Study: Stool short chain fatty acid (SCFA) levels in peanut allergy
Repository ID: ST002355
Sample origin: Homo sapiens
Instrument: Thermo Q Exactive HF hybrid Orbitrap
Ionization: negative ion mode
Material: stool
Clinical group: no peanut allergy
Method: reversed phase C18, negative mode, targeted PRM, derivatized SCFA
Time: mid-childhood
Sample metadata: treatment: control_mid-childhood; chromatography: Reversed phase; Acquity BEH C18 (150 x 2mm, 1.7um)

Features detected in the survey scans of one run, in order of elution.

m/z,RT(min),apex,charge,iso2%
445.854,4.46,7.8e3,-,-
194.926,4.46,7.5e3,-,-
242.899,4.46,7.0e3,-,-
169.049,4.46,1.4e4,-,-
288.914,4.46,1.1e4,-,-
171.831,4.46,9.0e3,-,-
237.924,4.46,6.6e3,-,-
314.923,4.47,7.6e3,-,-
222.919,4.47,7.4e3,-,-
320.099,4.47,1.3e4,-,-
295.104,4.47,1.1e4,-,-
388.873,4.48,1.1e4,-,-
151.039,4.48,9.3e3,-,-
208.982,4.48,8.9e3,-,-
150.885,4.48,8.5e3,-,-
327.859,4.48,7.6e3,-,-
200.940,4.48,1.2e4,-,-
158.892,4.48,9.7e3,-,-
175.060,4.49,1.0e4,-,-
311.851,4.49,1.0e4,-,-
220.923,4.49,9.1e3,-,-
269.048,4.49,7.7e3,-,-
214.883,4.49,6.7e3,-,-
265.927,4.49,1.4e4,-,-
319.888,4.49,8.3e3,-,-
236.912,4.49,7.8e3,-,-
235.861,4.50,1.5e4,-,-
218.934,4.50,1.1e4,-,-
289.023,4.50,1.1e4,-,-
214.107,4.50,8.9e3,-,-
204.966,4.50,8.4e3,-,-
239.128,4.50,8.2e3,-,-
312.858,4.50,7.5e3,-,-
165.929,4.50,6.8e3,-,-
171.019,4.50,1.0e4,-,-
226.899,4.50,9.3e3,-,-
161.893,4.50,8.8e3,-,-
384.874,4.50,8.3e3,-,-
207.983,4.50,6.2e3,-,-
340.876,4.51,9.1e3,-,-
433.836,4.51,8.8e3,-,-
244.154,4.51,7.7e3,-,-
198.078,4.51,6.8e3,-,-
173.117,4.51,6.7e3,-,-
391.896,4.51,8.0e3,-,-
456.878,4.51,7.4e3,-,-
289.890,4.52,1.0e4,-,-
464.868,4.52,8.8e3,-,-
198.922,4.52,7.2e3,-,-
359.852,4.52,1.0e4,-,-
426.806,4.52,8.3e3,-,-
214.891,4.52,7.7e3,-,-
253.860,4.52,7.7e3,-,-
251.863,4.52,7.5e3,-,-
244.887,4.53,1.9e4,-,-
159.981,4.53,7.1e3,-,-
279.073,4.53,1.2e4,-,-
242.874,4.53,8.6e3,-,-
277.914,4.53,8.3e3,-,-
189.029,4.53,6.8e3,-,-
282.879,4.54,1.1e4,-,-
384.874,4.54,8.2e3,-,-
287.915,4.54,7.5e3,-,-
384.862,4.54,7.4e3,-,-
165.929,4.54,7.1e3,-,-
311.851,4.54,6.5e3,-,-
269.844,4.54,8.3e3,-,-
266.994,4.54,8.2e3,-,-
365.848,4.54,7.9e3,-,-
199.001,4.54,6.6e3,-,-
184.889,4.55,9.5e3,-,-
237.955,4.55,9.0e3,-,-
231.087,4.55,7.7e3,-,-
216.869,4.55,7.7e3,-,-
178.878,4.55,8.5e3,-,-
327.001,4.55,7.8e3,-,-
332.915,4.55,6.9e3,-,-
207.877,4.56,7.5e3,-,-
174.914,4.56,1.7e4,-,-
293.061,4.56,1.1e4,-,-
306.877,4.56,9.5e3,-,-
192.066,4.56,7.7e3,-,-
189.907,4.56,6.8e3,-,-
373.905,4.56,9.4e3,-,-
470.885,4.56,6.5e3,-,-
295.881,4.57,1.5e4,-,-
438.229,4.57,1.3e4,-,-
172.829,4.57,7.8e3,-,-
186.911,4.57,7.5e3,-,-
445.854,4.57,7.4e3,-,-
231.871,4.57,7.3e3,-,-
284.915,4.58,1.0e4,-,-
379.921,4.58,9.8e3,-,-
365.848,4.58,8.7e3,-,-
243.917,4.58,8.3e3,-,-
193.931,4.58,7.3e3,-,-
235.861,4.58,1.3e4,-,-
221.842,4.58,1.1e4,-,-
267.923,4.58,1.1e4,-,-
168.835,4.58,1.0e4,-,-
273.923,4.58,9.8e3,-,-
164.045,4.58,8.6e3,-,-
161.849,4.58,8.3e3,-,-
187.910,4.58,8.2e3,-,-
392.846,4.58,7.6e3,-,-
388.873,4.59,1.0e4,-,-
168.919,4.59,9.3e3,-,-
281.854,4.59,8.7e3,-,-
258.891,4.59,7.8e3,-,-
314.923,4.59,6.7e3,-,-
219.930,4.59,8.5e3,-,-
462.878,4.59,6.6e3,-,-
235.989,4.60,1.3e4,-,-
240.924,4.60,1.1e4,-,-
152.882,4.60,8.9e3,-,-
239.128,4.60,8.1e3,-,-
321.942,4.60,9.2e3,-,-
333.877,4.60,8.2e3,-,-
317.921,4.60,7.9e3,-,-
174.996,4.61,1.6e4,-,-
174.001,4.61,1.2e4,-,-
168.947,4.61,7.8e3,-,-
165.893,4.61,7.7e3,-,-
199.097,4.61,7.0e3,-,-
236.912,4.61,6.5e3,-,-
456.878,4.61,7.0e3,-,-
210.949,4.62,1.2e4,-,-
349.842,4.62,6.8e3,-,-
184.896,4.62,6.6e3,-,-
312.875,4.62,6.3e3,-,-
417.924,4.62,8.4e3,-,-
226.900,4.62,1.1e4,-,-
217.107,4.62,6.6e3,-,-
308.911,4.63,9.0e3,-,-
405.876,4.63,8.7e3,-,-
332.915,4.63,7.3e3,-,-
204.966,4.63,8.6e3,-,-
158.892,4.63,8.5e3,-,-
247.890,4.63,8.0e3,-,-
250.915,4.64,8.8e3,-,-
470.885,4.64,8.2e3,-,-
178.878,4.64,7.4e3,-,-
242.874,4.64,7.2e3,-,-
214.883,4.64,7.0e3,-,-
373.905,4.64,1.0e4,-,-
231.871,4.64,8.7e3,-,-
257.048,4.64,7.5e3,-,-
175.060,4.65,1.1e4,-,-
173.044,4.65,6.8e3,-,-
193.931,4.65,6.8e3,-,-
386.120,4.65,1.6e4,-,-
333.897,4.65,8.4e3,-,-
184.889,4.65,8.2e3,-,-
217.107,4.65,7.3e3,-,-
393.849,4.65,6.7e3,-,-
314.923,4.66,8.2e3,-,-
281.854,4.66,7.0e3,-,-
282.953,4.66,1.2e4,-,-
284.915,4.66,9.2e3,-,-
221.842,4.66,7.7e3,-,-
224.882,4.66,1.7e4,-,-
226.900,4.66,9.1e3,-,-
355.893,4.66,8.0e3,-,-
168.947,4.66,8.0e3,-,-
359.852,4.67,7.5e3,-,-
284.089,4.67,7.4e3,-,-
216.869,4.67,6.1e3,-,-
254.905,4.67,7.0e3,-,-
227.053,4.68,7.9e3,-,-
164.034,4.68,7.6e3,-,-
151.039,4.68,6.5e3,-,-
266.994,4.68,8.6e3,-,-
191.930,4.68,7.7e3,-,-
282.879,4.69,1.0e4,-,-
161.893,4.69,7.2e3,-,-
384.862,4.69,6.4e3,-,-
312.884,4.69,8.7e3,-,-
463.895,4.69,8.5e3,-,-
317.921,4.69,8.4e3,-,-
333.915,4.69,7.4e3,-,-
269.906,4.69,6.9e3,-,-
273.098,4.69,6.8e3,-,-
445.006,4.70,3.0e4,-,-
430.983,4.70,2.3e4,-,-
267.923,4.70,1.0e4,-,-
288.914,4.70,9.0e3,-,-
458.002,4.70,8.8e3,-,-
434.977,4.70,1.6e4,-,-
395.007,4.70,1.1e4,-,-
222.919,4.70,8.6e3,-,-
189.029,4.70,8.1e3,-,-
191.931,4.70,7.8e3,-,-
271.907,4.70,7.6e3,-,-
258.891,4.70,7.4e3,-,-
460.000,4.70,9.2e3,-,-
236.911,4.70,8.0e3,-,-
168.946,4.70,7.3e3,-,-
231.871,4.70,7.0e3,-,-
432.980,4.71,2.4e4,-,-
397.004,4.71,1.2e4,-,-
